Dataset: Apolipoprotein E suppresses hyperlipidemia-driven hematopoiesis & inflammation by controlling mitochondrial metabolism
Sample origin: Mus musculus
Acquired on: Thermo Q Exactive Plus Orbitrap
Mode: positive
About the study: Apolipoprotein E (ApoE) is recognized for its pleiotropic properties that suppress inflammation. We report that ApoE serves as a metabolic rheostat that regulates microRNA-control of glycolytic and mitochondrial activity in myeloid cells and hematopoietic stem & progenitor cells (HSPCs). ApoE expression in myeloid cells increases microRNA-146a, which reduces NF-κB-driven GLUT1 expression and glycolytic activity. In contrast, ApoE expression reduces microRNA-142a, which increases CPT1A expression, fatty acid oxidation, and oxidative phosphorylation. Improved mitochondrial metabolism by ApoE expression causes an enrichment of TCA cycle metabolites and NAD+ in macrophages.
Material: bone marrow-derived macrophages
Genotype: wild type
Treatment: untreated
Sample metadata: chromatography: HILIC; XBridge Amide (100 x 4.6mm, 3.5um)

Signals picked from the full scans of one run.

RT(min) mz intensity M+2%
6.33 811.0077 1.0e5 -
6.33 808.4039 8.2e4 -
6.33 240.0654 6.2e4 -
6.36 136.0617 1.0e6 -
6.36 146.1174 4.6e5 -
6.36 175.0014 2.6e5 -
6.36 172.1190 2.4e5 -
6.36 257.0993 1.9e5 -
6.36 268.1038 1.5e5 -
6.36 237.9786 1.5e5 -
6.36 287.1462 1.5e5 -
6.36 743.4643 8.1e4 -
6.36 788.9136 7.8e4 -
6.36 159.0275 7.4e4 -
6.36 263.0958 6.8e4 -
6.36 769.0588 6.7e4 -
6.39 227.1247 9.3e5 -
6.39 136.0480 4.9e5 -
6.39 152.0219 4.4e5 -
6.39 229.1043 2.7e5 -
6.41 804.0787 7.3e4 -
6.44 260.1853 3.8e5 -
6.44 757.2404 1.1e5 -
6.44 528.1796 7.1e4 -
6.47 114.0619 1.2e5 -
6.47 746.2447 6.4e4 -
6.50 750.3655 9.6e4 -
6.50 192.1592 7.4e4 -
6.53 137.0456 1.1e6 -
6.53 151.0711 1.6e5 -
6.53 223.0581 8.5e4 -
6.53 399.1209 6.9e4 -
6.53 258.1698 5.8e4 -
6.56 100.1119 2.5e5 -
6.56 764.4741 1.4e5 -
6.56 114.0702 1.2e5 -
6.56 767.4760 7.9e4 -
6.59 397.1260 1.5e5 -
6.61 115.0630 1.9e5 -
6.61 114.0694 9.8e4 -
6.61 116.1068 8.2e4 -
6.61 184.0452 8.0e4 -
6.64 380.2552 1.2e5 -
6.64 102.1276 7.2e4 -
6.64 240.0652 7.0e4 -
6.64 124.0238 5.7e4 -
6.67 86.0711 8.7e4 -
6.70 206.0773 4.0e5 -
6.70 225.0717 1.7e5 -
6.70 167.0482 1.7e5 -
6.70 240.0274 8.9e4 -
6.70 126.0661 7.4e4 -
6.73 222.0548 9.3e5 -
6.73 241.0492 4.3e5 -
6.73 96.9216 3.4e5 -
6.73 112.8955 3.1e5 -
6.73 200.0227 3.0e5 -
6.73 183.0612 1.9e5 -
6.73 199.0387 1.9e5 -
6.73 140.0015 1.8e5 -
6.73 438.2048 1.2e5 -
6.73 150.1122 1.1e5 -
6.73 114.8925 1.0e5 -
6.73 272.1853 9.0e4 -
6.73 100.0755 8.1e4 -
6.73 121.9742 7.9e4 -
6.73 111.0915 7.0e4 -
6.73 282.1907 5.7e4 -
6.73 96.0636 5.6e4 -
6.75 121.0395 1.0e6 -
6.75 247.1663 5.3e5 -
6.75 113.1072 2.4e5 -
6.75 204.1227 1.6e5 -
6.75 200.1026 1.5e5 -
6.75 252.1438 1.5e5 -
6.75 243.1336 1.4e5 -
6.75 175.1075 1.4e5 -
6.75 187.0962 1.2e5 -
6.75 98.9186 9.9e4 -
6.75 224.0878 9.1e4 -
6.75 83.0628 8.3e4 -
6.75 257.0990 7.9e4 -
6.75 235.1172 7.6e4 -
6.75 166.0720 7.1e4 -
6.78 202.1606 4.0e5 -
6.78 198.0103 2.7e5 -
6.78 214.0876 2.3e5 -
6.78 177.1019 1.9e5 -
6.78 160.0754 1.8e5 -
6.78 209.9869 1.7e5 -
6.78 207.1225 1.1e5 -
6.78 303.1990 1.1e5 -
6.78 126.0548 7.6e4 -
6.78 215.9830 7.4e4 -
6.78 217.1070 6.7e4 -
6.78 242.1132 6.6e4 -
6.78 266.1051 5.7e4 -
6.81 172.1693 2.0e5 -
6.81 194.0094 1.4e5 -
6.81 425.1370 1.2e5 -
6.81 196.0066 1.0e5 -
6.81 211.9840 1.0e5 -
6.81 156.9837 1.0e5 -
6.81 145.0969 6.1e4 -
6.84 196.0773 8.9e5 -
6.84 112.0504 4.2e5 -
6.84 195.0809 2.6e5 -
6.84 134.0598 1.2e5 -
6.84 152.1067 9.0e4 -
6.87 170.0750 8.5e4 -
6.87 170.0729 8.0e4 -
6.90 199.1802 6.2e5 -
6.90 152.0704 5.7e5 -
6.90 228.0975 4.4e5 -
6.90 224.1489 2.0e5 -
6.90 244.1541 1.9e5 -
6.90 720.0167 1.1e5 -
6.90 176.1278 9.3e4 -
6.90 200.0074 8.3e4 -
6.90 162.1123 8.1e4 -
6.90 180.1016 7.5e4 -
6.90 300.2013 7.0e4 -
6.92 185.1646 1.4e6 -
6.92 146.1173 9.3e4 -
6.95 526.2576 8.7e4 -
6.98 716.0231 1.0e5 -
6.98 88.1119 7.8e4 -
6.98 170.1172 6.5e4 -
7.01 124.0868 2.3e5 -
7.01 170.1285 1.5e5 -
7.01 127.0864 6.0e4 -
7.01 217.0970 5.6e4 -
7.04 88.0868 6.6e4 -
7.07 198.1599 9.4e4 -
7.07 82.9448 5.8e4 -
7.10 138.0912 1.4e5 -
7.10 528.1795 8.0e4 -
7.13 99.0915 1.3e5 -
7.16 739.9848 6.1e4 -
7.19 420.5499 6.4e4 -
7.21 130.0974 5.6e5 -
7.21 130.1086 1.8e5 -
7.21 240.1439 1.5e5 -
7.24 74.0712 7.1e5 -
7.24 152.1068 1.6e5 -
7.24 276.1803 1.3e5 -
7.24 131.0814 8.5e4 -
7.24 144.1018 7.0e4 -
7.24 425.1370 6.9e4 -
7.24 132.0806 6.3e4 -
7.24 152.0566 5.7e4 -
7.27 188.0703 1.7e6 -
7.27 116.1069 4.1e5 -
7.27 402.2328 5.9e4 -
7.27 153.0909 5.9e4 -
7.30 207.1125 6.0e5 -
7.30 166.0937 1.7e5 -
7.30 130.0650 1.2e5 -
7.30 168.0900 1.2e5 -
7.30 159.0915 9.2e4 -
7.30 713.1292 7.8e4 -
7.30 79.8942 6.0e4 -
7.33 148.1329 1.8e5 -
7.33 149.0596 1.3e5 -
7.33 146.0598 1.1e5 -
7.36 104.1441 9.6e5 -
7.36 206.1002 8.1e5 -
7.36 145.1333 5.6e5 -
7.36 103.6131 3.2e5 -
7.36 104.2177 2.5e5 -
7.36 729.9997 1.7e5 -
7.36 144.0806 1.6e5 -
7.36 168.0930 1.4e5 -
7.36 131.0490 1.4e5 -
7.39 192.1205 4.2e5 -
7.39 132.0954 2.8e5 -
7.39 250.1273 2.2e5 -
7.39 115.0864 1.9e5 -
7.39 191.1242 1.2e5 -
7.39 124.0755 1.0e5 -
7.39 446.2587 9.2e4 -
7.39 611.0509 8.2e4 -
7.39 341.0447 7.7e4 -
7.39 722.0139 7.4e4 -
7.42 104.1010 1.5e6 -
7.42 104.1135 1.4e6 -
7.42 226.0909 1.2e6 -
7.42 104.0940 1.1e6 -
7.42 60.0810 6.4e5 -
7.42 88.0756 6.1e5 -
7.42 104.0994 6.1e5 -
7.42 710.0686 5.2e5 -
7.42 104.6032 4.8e5 -
7.42 104.0788 3.8e5 -
7.42 225.0944 3.5e5 -
7.42 104.3270 3.4e5 -
7.42 874.0704 3.0e5 75
7.42 285.0466 2.8e5 -
7.42 103.8866 2.8e5 -
7.42 658.0648 2.1e5 -
7.42 76.0756 2.0e5 -
7.42 268.1380 1.9e5 -
7.42 418.5531 1.8e5 -
7.42 166.0767 1.3e5 -
7.42 505.0473 1.1e5 -
7.42 713.5622 9.1e4 -
7.42 337.0506 8.6e4 -
7.42 166.1626 7.7e4 -
7.42 443.0572 6.3e4 -
7.45 104.1184 7.9e5 -
7.45 340.0467 7.7e5 -
7.45 132.0966 4.8e5 -
7.45 551.0614 4.2e5 -
7.45 177.0433 3.8e5 -
7.45 555.0547 3.6e5 -
7.45 550.0628 3.1e5 -
7.45 118.0650 1.9e5 -
7.45 662.0588 1.8e5 -
7.45 167.0834 1.5e5 -
7.45 718.0200 1.3e5 -
7.45 103.0541 9.9e4 -
7.45 289.0407 5.9e4 -
7.47 393.0500 3.0e5 -
7.47 166.0805 2.8e5 -
7.47 609.0560 2.1e5 -
7.47 157.0969 2.0e5 -
7.47 131.1179 1.6e5 -
7.47 603.0640 1.5e5 -
7.47 209.0918 9.1e4 -
7.47 166.0101 7.6e4 -
7.47 554.5551 6.0e4 -
7.50 552.0600 5.9e5 -
7.50 180.1016 2.2e5 -
7.50 148.0966 2.1e5 -
7.50 181.0373 1.3e5 -
7.50 190.0860 1.3e5 -
7.50 132.1189 1.2e5 -
7.50 210.0793 1.0e5 -
7.50 132.0836 9.3e4 -
7.50 196.1178 8.5e4 -
7.53 60.0558 1.6e6 -
7.53 714.0626 1.3e6 -
7.53 134.1174 8.6e5 -
7.53 425.1372 4.0e5 -
7.53 606.0612 2.6e5 -
7.53 872.0734 2.2e5 -
7.53 660.0619 2.2e5 -
7.53 445.0540 2.1e5 -
7.53 472.5543 1.1e5 -
7.53 402.2331 1.0e5 -
7.53 664.0561 8.9e4 -
7.53 470.5576 6.3e4 -
7.56 302.1958 9.9e5 -
7.56 607.0588 3.4e5 -
7.56 471.5564 9.3e4 -
7.56 715.1271 8.5e4 -
7.56 557.0515 7.6e4 -
7.56 552.5590 5.8e4 -
7.59 120.1019 3.8e5 -
7.59 395.0469 1.7e5 -
7.59 871.0747 1.5e5 -
7.59 155.1289 1.3e5 -
7.59 192.1017 1.3e5 -
7.59 102.0912 7.1e4 -
7.59 474.5518 6.1e4 -
7.62 344.2063 8.1e4 -
7.65 446.0533 7.9e5 -
7.65 336.0527 5.1e5 -
7.65 179.0403 3.4e5 -
7.65 605.0621 3.4e5 -
7.65 134.0267 2.4e5 -
7.65 503.0503 2.3e5 -
7.65 173.0919 2.0e5 -
7.65 174.1123 1.8e5 -
7.65 358.2066 1.5e5 -
7.65 711.1320 8.7e4 -
7.65 715.1124 6.6e4 -
7.67 707.0739 1.3e6 -
7.67 499.0563 7.3e5 -
7.67 137.0708 7.2e5 -
7.67 444.0561 6.7e5 -
7.67 553.0583 5.4e5 -
7.67 501.0534 5.3e5 -
7.67 79.2286 5.2e5 -
7.67 497.0592 4.9e5 -
7.67 448.0501 4.9e5 -
7.67 79.0067 4.6e5 -
7.67 79.4505 4.3e5 -
7.67 342.0437 3.5e5 -
7.67 79.2273 2.8e5 -
7.67 873.0726 2.6e5 -
7.67 79.0054 2.5e5 -
7.67 79.4492 2.2e5 -
7.67 556.0530 2.2e5 -
7.67 79.6724 2.1e5 -
7.67 78.7849 2.0e5 -
7.67 495.0618 1.9e5 -
7.67 447.0511 1.6e5 -
7.67 870.0757 1.3e5 -
7.67 339.0477 1.3e5 -
7.67 79.6710 1.2e5 -
7.67 78.7835 1.1e5 -
7.67 344.0409 9.6e4 -
7.67 79.8943 8.1e4 -
7.67 306.1908 5.9e4 -
7.67 364.5511 5.9e4 -
7.70 391.0529 3.1e5 -
7.70 442.0591 2.5e5 -
7.70 244.0926 2.3e5 -
7.70 450.0473 1.9e5 -
7.70 287.0436 1.8e5 -
7.70 283.0495 1.7e5 -
7.70 656.0674 1.2e5 -
7.70 722.0142 5.7e4 -
7.70 234.1489 5.6e4 -
7.73 460.1202 8.7e5 -
7.73 130.0499 8.2e5 -
7.73 171.0762 2.7e5 -
7.73 417.5544 9.8e4 -
7.76 314.1805 2.4e5 -
7.76 604.0636 1.6e5 -
7.76 197.0918 1.1e5 -
7.76 112.0505 9.5e4 -
7.76 714.5635 7.1e4 -
7.76 366.5480 7.0e4 -
7.79 90.0549 1.2e6 -
7.79 554.0560 5.1e5 -
7.79 345.0864 4.0e5 -
7.79 419.5516 1.0e5 -
7.79 473.5532 7.6e4 -
7.79 553.5580 7.3e4 -
7.82 338.0497 9.9e5 -
7.82 723.0503 2.2e5 -
7.84 130.0499 9.0e5 -
7.84 148.0602 7.5e5 -
7.84 159.0650 1.8e5 -
7.84 189.0868 1.6e5 -
7.84 389.0560 1.3e5 -
7.84 203.0812 1.2e5 -
7.87 164.1280 3.7e5 -
7.87 76.0392 1.4e5 -
7.90 270.1545 1.4e6 -
7.90 132.1202 1.5e5 -
7.90 156.9586 1.3e5 -
7.90 145.9790 6.9e4 -
7.93 173.1283 1.5e6 -
7.93 160.0966 1.1e6 -
7.93 142.0861 9.1e5 -
7.93 147.0762 8.4e5 -
7.93 184.0966 6.6e5 -
7.93 158.0810 6.6e5 -
7.93 253.1279 5.5e5 -
7.93 189.0575 5.4e5 -
7.93 217.0817 5.3e5 -
7.93 144.0654 5.0e5 -
7.93 204.0864 4.2e5 -
7.93 275.1098 3.7e5 -
7.93 292.1751 3.1e5 -
7.93 733.9945 2.8e5 -
7.93 137.0456 2.8e5 -
7.93 313.1044 2.6e5 -
7.93 731.9974 2.5e5 -
7.93 222.0969 2.2e5 -
7.93 737.9892 1.9e5 -
7.93 203.1023 1.9e5 -
7.93 146.0269 1.8e5 -
7.93 103.9551 1.8e5 -
7.93 182.0803 1.7e5 -
7.93 154.0860 1.5e5 -
7.93 348.2010 1.5e5 -
7.93 160.0424 1.5e5 -
7.93 227.0904 1.4e5 -
7.93 114.0549 1.3e5 -
7.93 183.0762 1.3e5 -
7.93 186.0758 1.2e5 -
7.93 169.0856 1.2e5 -
7.93 262.1282 1.2e5 -
7.93 172.1328 1.1e5 -
7.93 105.9533 8.7e4 -
7.93 211.1071 8.2e4 -
7.93 153.0657 7.8e4 -
7.96 309.1262 1.4e6 17
7.96 202.1071 1.3e6 -
7.96 132.0965 8.8e5 -
7.96 247.0575 8.3e5 -
7.96 391.0717 8.0e5 -
7.96 172.0966 7.7e5 -
7.96 136.0616 6.9e5 -
7.96 132.1059 6.7e5 -
7.96 190.1071 6.5e5 -
7.96 145.9853 4.0e5 -
7.96 106.0861 3.2e5 -
7.96 290.1959 3.1e5 -
7.96 138.0912 2.9e5 -
7.96 735.9918 2.8e5 -
7.96 224.1124 2.8e5 -
7.96 196.1178 2.7e5 -
7.96 145.1082 2.6e5 -
7.96 188.0916 2.5e5 -
7.96 132.1568 2.5e5 -
